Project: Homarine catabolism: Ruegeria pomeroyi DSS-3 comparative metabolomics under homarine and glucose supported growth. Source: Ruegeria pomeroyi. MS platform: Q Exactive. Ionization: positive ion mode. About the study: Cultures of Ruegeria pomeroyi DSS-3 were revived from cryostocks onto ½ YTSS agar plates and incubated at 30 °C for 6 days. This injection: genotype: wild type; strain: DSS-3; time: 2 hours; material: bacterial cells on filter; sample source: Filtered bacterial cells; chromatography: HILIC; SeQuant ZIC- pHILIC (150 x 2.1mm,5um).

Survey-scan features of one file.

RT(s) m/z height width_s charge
1338 123.0406 2.2e5 5 -
1345 149.0234 3.5e5 824 -
1354 118.0655 5.3e5 7 -
1368 118.0655 8.5e5 41 -
1373 60.0582 2.1e5 39 -
1374 128.9537 5.9e5 268 1
1375 164.0670 3.5e5 376 1
1386 137.9839 2.3e5 184 -
1406 101.0714 2.4e5 45 -
1419 118.0654 7.6e5 26 -
1430 143.0397 3.3e5 144 -
1435 87.0923 2.3e5 12 -
1436 139.0180 1.3e6 306 -
1436 114.0917 3.5e5 590 -
1438 118.0655 7.9e5 20 -
1444 87.0923 2.5e5 7 -
1447 123.0406 3.8e5 129 -
1449 87.0559 4.7e5 29 -
1450 118.0654 8.3e5 8 -
1450 126.1028 4.4e5 8 -
1451 114.0917 3.9e5 26 -
1452 180.0445 6.3e5 192 -
1454 118.0654 8.9e5 4 -
1456 88.0763 2.8e5 20 -
1457 126.1028 4.9e5 12 -
1458 118.0654 9.3e5 4 -
1460 74.0971 5.9e5 10 -
1461 118.0655 9.5e5 5 -
1461 113.0713 3.1e5 42 -
1462 87.0923 5.2e5 18 -
1464 88.0763 2.6e5 8 -
1466 126.1028 6.5e5 8 -
1466 87.0559 6.4e5 40 -
1466 74.0971 5.9e5 6 -
1466 87.0923 5.7e5 5 -
1466 117.0662 2.6e5 24 -
1472 118.0655 9.0e5 7 -
1472 97.9918 8.9e5 131 -
1472 93.0220 2.6e5 45 -
1475 114.0917 4.0e5 14 -
1479 118.0655 8.9e5 7 -
1480 60.0651 2.7e5 5 -
1480 113.0713 3.6e5 28 -
1482 202.9218 2.1e5 138 -
1482 74.0972 6.1e5 10 -
1483 118.0655 1.0e6 5 -
1483 157.0286 3.1e5 93 -
1487 126.1028 6.6e5 17 -
1488 118.0654 1.1e6 7 -
1491 74.0971 6.0e5 7 -
1491 116.0022 2.7e5 80 -
1491 90.0556 2.2e5 48 -
1496 60.0649 3.0e5 10 -
1497 162.9292 2.2e5 130 -
